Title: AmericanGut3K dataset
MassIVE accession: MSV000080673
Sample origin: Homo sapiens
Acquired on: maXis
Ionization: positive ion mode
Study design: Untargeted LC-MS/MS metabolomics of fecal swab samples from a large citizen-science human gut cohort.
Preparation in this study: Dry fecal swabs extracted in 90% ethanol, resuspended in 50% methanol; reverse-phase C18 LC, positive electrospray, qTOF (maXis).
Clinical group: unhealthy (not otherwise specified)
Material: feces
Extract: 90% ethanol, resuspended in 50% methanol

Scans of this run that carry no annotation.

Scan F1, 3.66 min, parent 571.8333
**> 25 %** 133.0854	89.0592	177.1113
**≤ 25 %** 569.3205	144.0787	166.0907	254.1415	568.8593	178.1137	210.1146	90.0663	117.0906	188.1051	87.0465	283.1711	571.8412	295.6895	342.1886	570.3094	276.1595	277.1236	232.1358

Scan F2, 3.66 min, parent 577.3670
**> 25 %** 133.0854	89.0615	568.8506	571.3457	575.3064	177.1107
**≤ 25 %** 575.8155	221.1361	569.3616	188.1025	298.1703	571.8304	144.0766	560.3356	237.0745	287.1383	552.2200	563.2740	303.1478	265.1678	276.1755	149.0195

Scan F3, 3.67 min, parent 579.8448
**> 25 %** 579.8482	571.3356	89.0613	571.8373	133.0857	254.1440	177.1111	144.0772	563.2727	188.1031	237.0768
**≤ 25 %** 577.3625	569.3541	221.1374	572.3393	276.1545	577.8641	131.0696	203.1346	527.3131	371.2268	193.0506

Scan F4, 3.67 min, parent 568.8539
**> 25 %** 133.0853	89.0605	177.1103
**≤ 25 %** 243.1526	166.0904	567.2989	87.0452	102.0678	309.1874	560.3367	221.1360	265.1623	199.1209	287.1854	117.0938	210.1143	568.8557	232.1333	544.1620	239.0862	249.1640	283.1687

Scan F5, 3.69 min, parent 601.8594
**> 25 %** 601.8640	133.0852	89.0608	593.3344	166.0905	177.1093	599.8901	593.8431	188.0996
**≤ 25 %** 276.1552	599.3904	144.0794	591.3830	590.8696	221.1367	254.1362	321.1147	131.0714	169.0988	594.3539	547.3358	91.0752

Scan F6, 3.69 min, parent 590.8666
**> 25 %** 133.0858	89.0597	177.1098	166.0906	589.3282	221.1383	87.0467	188.0998
**≤ 25 %** 232.1265	155.1004	265.1642	199.1230	210.1170	177.1408	353.2121	384.1722	233.1429	567.3008	252.1700	219.0972	218.1244	298.1604

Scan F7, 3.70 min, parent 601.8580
**> 25 %** 601.8627	133.0847	590.8744	177.1131	599.3770	232.1272	593.3433
**≤ 25 %** 188.1068	230.1571	89.0596	591.3623	592.3862	210.1166	599.8751	599.2247	90.0640	593.8481	571.6501	187.0241	405.7538	600.2364	203.0820

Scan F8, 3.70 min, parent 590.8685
**> 25 %** 89.0608	133.0863	221.1389
**≤ 25 %** 188.1011	589.3112	582.3614	177.1105	151.0955	199.1189	254.1357	590.8696	102.0668	265.1650	397.2408	274.1822	90.0665	131.0712	243.1474	583.3611	186.1177	100.0740	275.1476

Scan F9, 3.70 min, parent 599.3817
**> 25 %** 133.0867	177.1109	597.3339	597.8492	599.3817	89.0586	593.3446	254.1444	317.7086	144.0776	582.3483	175.0948
**≤ 25 %** 465.2170	210.1174	597.2677	243.1544	590.8678	176.9749	285.0894	155.0988	193.0574	452.1390

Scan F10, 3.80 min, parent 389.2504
**> 25 %** 389.2508	257.0816
**≤ 25 %** 371.2444	227.0683	198.0659	207.0408	318.0691	258.0832	241.0959	249.0359	283.0340	230.1237	346.1518	180.0963	206.0834	337.2409	351.1808	387.2231	259.0793	372.2157	125.0659	196.0983

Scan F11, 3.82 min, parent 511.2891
**> 25 %** 511.2885	493.2797
**≤ 25 %** 494.2807	433.2540	359.2246	355.2272	133.0841	401.2354	509.3145	383.2210	177.1092	237.1633	247.1310	185.1346	373.2378	99.0424	495.2817	425.2263	475.2737	439.2480	214.1328	229.1079

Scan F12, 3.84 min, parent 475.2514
**> 25 %** 475.2507
**≤ 25 %** 133.0856	89.0610	177.1096	473.2645	122.0651	180.1000	178.1221	221.1334	144.0781	80.0605	473.3103	131.0581	472.3215	188.1047	244.0961	438.2816	460.2585	294.1715	360.2563	110.0713	447.7372

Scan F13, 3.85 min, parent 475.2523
**> 25 %** 475.2511
**≤ 25 %** 177.1106	133.0847	89.0612	472.3199	452.0661	199.1271	235.7983	472.2473	254.2033	215.1734	229.0843	283.0554	400.1688	91.0624	121.0776	325.1551	193.1088	431.2187	313.1400	243.0930	335.1661

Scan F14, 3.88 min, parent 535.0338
**> 25 %** 535.0356	302.9866	348.9765
**≤ 25 %** 533.2955	350.9706	303.9910	183.9521	293.9524	259.9680	201.9602	260.9745	188.0722	301.9783	313.9734	319.9954	300.9896	320.9843	351.0256	395.9144	294.9696	219.9762	262.0017

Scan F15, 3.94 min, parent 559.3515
**> 25 %** 215.1273
**≤ 25 %** 559.3546	523.3120	541.3231	259.1576	216.1280	303.1767	133.0865	89.0613	347.2136	241.1427	524.3268

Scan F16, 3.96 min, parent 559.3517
**> 25 %** 215.1263	523.3082
**≤ 25 %** 133.0849	559.3583	541.3180	259.1508	216.1292	347.2121	303.1750	177.1099	221.1468	542.3139	524.3057	539.1380	89.0557	450.4276	197.1112	199.1272	251.1764	371.2253	241.1387

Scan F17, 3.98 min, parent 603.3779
**> 25 %** 215.1276
**≤ 25 %** 603.3768	585.3466	259.1516	567.3399	89.0613	303.1781	216.1291	347.2000	586.3525	568.3523	260.1541

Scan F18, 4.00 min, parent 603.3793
**> 25 %** 215.1267	603.3781	585.3464
**≤ 25 %** 259.1569	567.3388	216.1304	303.1785	347.2060	197.1206	89.0576	133.0904	177.1116	206.0853	494.6518	125.1017	261.1565	581.3079	586.3552	212.1192	348.0448	195.1230	601.3469

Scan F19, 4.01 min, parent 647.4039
**> 25 %** 215.1259	647.4026
**≤ 25 %** 629.3690	303.1762	259.1535	216.1294	347.2043	611.3588	197.1143	133.0872	89.0594	644.0079	177.1100	612.3648

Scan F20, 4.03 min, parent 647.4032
**> 25 %** 215.1271
**≤ 25 %** 647.4020	259.1534	303.1799	629.3734	216.1311	125.0943	347.2027	89.0599	611.3588	644.0090	197.1162	630.3766	612.3666	304.1832	177.1103	260.1558	241.1412	133.0850

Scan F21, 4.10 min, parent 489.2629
**> 25 %** 489.2660
**≤ 25 %** 472.3484	228.1325	469.0266	259.1030	470.2796	117.9910	188.1069	147.1147	304.2489	371.2201	121.0637	95.0870	133.0914	234.1316	314.9583	166.0830	188.0433	81.0349	263.1142	337.9234	426.2152

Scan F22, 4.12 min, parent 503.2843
**> 25 %** 503.2831
**≤ 25 %** 345.1425	80.0580	331.1987	133.0853	426.8277	203.0541	256.0955	312.0696	347.1737	467.2079	178.1149	353.2083	501.3311	211.1035	501.6664	271.2134	286.9679	198.1150	200.1338	268.1515	314.9340

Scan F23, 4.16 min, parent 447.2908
**> 25 %** 447.2913	428.3167
**≤ 25 %** 429.3199	430.3295	193.0518	237.0703

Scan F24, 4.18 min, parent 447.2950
**> 25 %** 428.3159	447.2923	429.3216
**≤ 25 %** 128.0681	271.2039	427.7461	237.0741	193.0525	430.3255	427.2416

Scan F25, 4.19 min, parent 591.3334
**> 25 %** 591.3345
**≤ 25 %** 199.1334	588.3987	177.1111	314.1813	270.1111	196.1875	588.8364	269.1332	406.2985	495.3479	517.1387	344.1776	459.5331	89.0627	137.1317	219.0470	336.0825	480.2089	137.1007	295.6915	409.1194

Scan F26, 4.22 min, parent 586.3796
**> 25 %** 199.1351	586.3839	200.1390
**≤ 25 %** 551.3362	89.0606	419.2463	551.2528	309.1760	501.0742	242.1284	487.9954	196.1287	552.3429	289.0815	131.0671	185.0285	198.1059	236.0936	536.3602	263.0486	553.3534	583.2236

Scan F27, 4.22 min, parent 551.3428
**> 25 %** 199.1312	549.3476	200.1333
**≤ 25 %** 243.1543	548.3309	455.3599	508.0450	331.2144	191.1816	300.1750	177.1012	513.1377	149.1046	292.1199	114.0552	220.1666	331.1425	437.3411	133.0596	504.9895	542.2833	209.1320

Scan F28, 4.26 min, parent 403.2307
**> 25 %** 403.2331
**≤ 25 %** 193.0526	401.2215	159.0104	169.0946	254.9236	385.0970	293.2115	207.0957	230.1670	341.2097	382.0067	188.0889	331.0038	149.0271	379.8904	197.1066	140.9986	113.0770	147.1183	290.1140	339.2342

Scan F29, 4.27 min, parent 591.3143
**> 25 %** 591.3208	299.1386	466.2306	199.1311
**≤ 25 %** 467.2267	468.2448	589.3053	240.1211	481.2542	333.1805	159.1172	329.8687	466.1754	572.7605	350.1410	435.3235	486.0375	263.1530	277.1541	321.2086	346.1920	410.1724

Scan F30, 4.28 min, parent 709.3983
**> 25 %** 709.3984
**≤ 25 %** 180.1110	637.2792	328.1665	431.3456	681.1458	683.2155	221.0973	597.1779	662.3181	206.1071	227.0308	389.1791	611.1904	163.0489	347.1320	405.1727	705.4288	155.0694	295.6907	304.0243	312.1582

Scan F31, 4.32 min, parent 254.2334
**> 25 %** 254.2313
**≤ 25 %** 113.0804	161.0204	88.0884	144.0956	134.0892	142.1557	184.1748	215.9290	239.1491	85.0513	235.1645	133.0816

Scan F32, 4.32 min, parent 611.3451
**> 25 %** 168.1000	611.3486	293.1861	150.0902
**≤ 25 %** 609.3281	294.1898	609.2897	275.1765	155.0086	276.1887	608.3009	180.1113	470.0926	193.0155	291.1675	474.7210	479.1674	562.7053	123.1184	324.0471	229.0513	233.1622

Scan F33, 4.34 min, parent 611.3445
**> 25 %** 293.1852	611.3379	168.1024	150.0910	275.1739
**≤ 25 %** 294.1880	609.3230	108.0843	155.0685	166.0846	181.1073	211.1446	211.9198	217.0179	315.0294	353.1736	466.2268	609.2765	155.0097	210.0096	349.2097	465.2307

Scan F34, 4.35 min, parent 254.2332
**> 25 %** 254.2315
**≤ 25 %** 113.0778	192.0951	158.0905	219.1179	149.9828	209.1764	99.0047	212.1775	236.1196	236.9347	155.0852	212.2219	119.0802	143.1644	171.1919

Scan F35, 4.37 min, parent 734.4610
**> 25 %** 359.2206	381.2041	360.2270
**≤ 25 %** 341.2079	295.2079	313.2163	342.2085	433.1898	296.2090	376.2481	314.2184

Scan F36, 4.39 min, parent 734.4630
**> 25 %** 359.2225	381.2059	360.2258
**≤ 25 %** 341.2104	313.2147	295.2067	361.2295	732.4592	376.2512	357.1723	569.3134	342.2132	382.2045	576.7673	265.2200	302.1289	520.2292	171.1135	399.2188	309.1349	314.2177	346.2449

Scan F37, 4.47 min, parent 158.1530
**> 25 %** 158.1536
**≤ 25 %** 102.0946

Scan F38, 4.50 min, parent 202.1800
**> 25 %** 202.1781	174.1836	184.1717
**≤ 25 %** 156.1765	158.0133	175.1846	135.0310	158.9853	180.0860	162.9580	159.9576

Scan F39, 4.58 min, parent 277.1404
**> 25 %** 277.1368
**≤ 25 %** 77.0087	260.1708	130.0793	202.0485	119.0852	260.1300	201.0439	133.0842	191.0851	211.9897	231.1410	165.1004	175.1074	218.0950	242.1087	180.0251	239.0889	253.9663	229.9973	275.1388	213.9214

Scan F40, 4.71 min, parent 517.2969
**> 25 %** 517.2985
**≤ 25 %** 515.2893	270.1986	479.3232	177.1051	399.2314	353.1952	475.2293	161.0974	176.1511	449.1251	483.2879	380.0958	514.3068	274.1922	279.0442	341.1494	417.3438	420.1490	137.0970	381.1960	469.3836

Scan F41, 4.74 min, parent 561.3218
**> 25 %** 561.3235
**≤ 25 %** 559.3318	175.1311	233.1734	115.0822	116.0717	519.2567	415.2370	117.0904	268.0662	510.3505	113.0024	113.0851	550.7040	159.1144	546.3253	381.3070	481.2619	515.0182	171.1422	197.9863	535.2385

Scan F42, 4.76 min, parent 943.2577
**> 25 %** 483.1252
**≤ 25 %** 484.1281	812.1733	500.3880	469.1792	485.1353	363.2604	367.1703	537.3441	589.0222	487.2697	874.3759	781.4733	810.2179	939.7266	482.1363	644.0782	833.0142	899.8555	903.2964	932.5909	447.2428

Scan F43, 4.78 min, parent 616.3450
**> 25 %** 286.0686	245.9361	247.9298	540.0063	393.9719	212.9143	246.9194	558.0201	248.9149	331.9532	210.9183	413.9739	351.9575	243.9355	287.9465	269.9348	289.9443	254.9245	411.9821	290.9289	373.9690
**≤ 25 %** 614.4315

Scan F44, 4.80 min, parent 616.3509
**> 25 %** 286.0695	331.9513	227.9215	616.3418	247.9328	245.9328	269.9385	558.0084	243.9388	267.9411	393.9732	411.9751	290.9261	287.9467	289.9429	244.9221	351.9636	265.9415	246.9364
**≤ 25 %** 232.9210	191.9596	212.9146

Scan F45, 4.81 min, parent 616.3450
**> 25 %** 286.0669	245.9364	247.9311	265.9468	413.9762	540.0040	269.9365	267.9402	616.3459	289.9397
**≤ 25 %** 212.9122	455.9835	227.9256	248.9147	558.0128	477.9928	243.9404	185.9477	274.9330	331.9480	268.9287	243.0295

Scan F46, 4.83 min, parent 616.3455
**> 25 %** 286.0672	616.3385	247.9311	245.9361	393.9711	287.9439	229.9199
**≤ 25 %** 289.9416	477.9924	475.9966	204.9743	331.9527	246.9208	269.9323	558.0145	243.9402	351.9669	413.9781	268.9854	248.9146	329.9559	285.9497

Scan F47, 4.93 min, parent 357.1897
**> 25 %** 357.1885
**≤ 25 %** 339.2327	355.2107	240.1925	265.0698	259.8447	325.2146	100.0643	156.9984	309.9512	93.0702	352.0351	233.0338	318.3817	166.0625	244.9494	321.2254	234.9226	279.1366	321.0197	272.8822	313.0767

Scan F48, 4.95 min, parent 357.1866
**> 25 %** 357.1874
**≤ 25 %** 355.2405	221.1010	81.0734	321.8267	187.0634	229.7533	272.0975	279.1916	338.1536	121.0639	135.0793	172.1420	305.1955	254.2449	141.0078	305.1481	355.1410	288.1122

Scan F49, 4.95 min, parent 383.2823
**> 25 %** 171.1379
**≤ 25 %** 172.1415	365.2560

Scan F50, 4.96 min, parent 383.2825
**> 25 %** 171.1377
**≤ 25 %** 172.1415	365.2545

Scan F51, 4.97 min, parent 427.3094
**> 25 %** 171.1376
**≤ 25 %** 409.2795	172.1413	410.2765

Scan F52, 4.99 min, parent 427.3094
**> 25 %** 171.1373
**≤ 25 %** 409.2787	172.1409

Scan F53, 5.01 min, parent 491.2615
**> 25 %** 491.2630
**≤ 25 %** 489.2633	395.2470	473.3121	311.1112	227.2038	439.8308	372.1066	469.5532	321.1290	217.1065	387.0617	89.0602	215.1795	237.1178	458.3464	471.3349	207.1319	290.1385	191.0484	204.0630	272.1544

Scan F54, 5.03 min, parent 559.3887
**> 25 %** 171.1376	541.3584
**≤ 25 %** 559.3889	172.1414	542.3608	133.0853	89.0613

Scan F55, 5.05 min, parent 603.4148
**> 25 %** 171.1376
**≤ 25 %** 603.4147	585.3851	172.1409	133.0869	586.3871	89.0608

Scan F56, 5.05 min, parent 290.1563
**> 25 %** 290.1565	171.1389
**≤ 25 %** 227.1026	251.0774	218.0978	152.0598	163.0318	225.0603	288.2522	207.0610	277.0915	257.0636	139.0516	249.0831	242.2386	252.9655	85.0630	148.0566	250.9659	236.2014	184.9991	118.0875

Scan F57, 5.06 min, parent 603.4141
**> 25 %** 171.1375
**≤ 25 %** 603.4122	585.3840	172.1409	586.3865	133.0857	89.0604

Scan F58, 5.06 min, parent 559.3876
**> 25 %** 171.1375
**≤ 25 %** 541.3568	559.3895	172.1406	542.3652	89.0612	133.0862

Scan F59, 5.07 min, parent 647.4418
**> 25 %** 171.1378
**≤ 25 %** 647.4411	629.4122	172.1405	89.0604	133.0853	630.4161

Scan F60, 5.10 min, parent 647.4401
**> 25 %** 171.1376
**≤ 25 %** 647.4410	629.4113	172.1411	133.0870	89.0607	630.4193
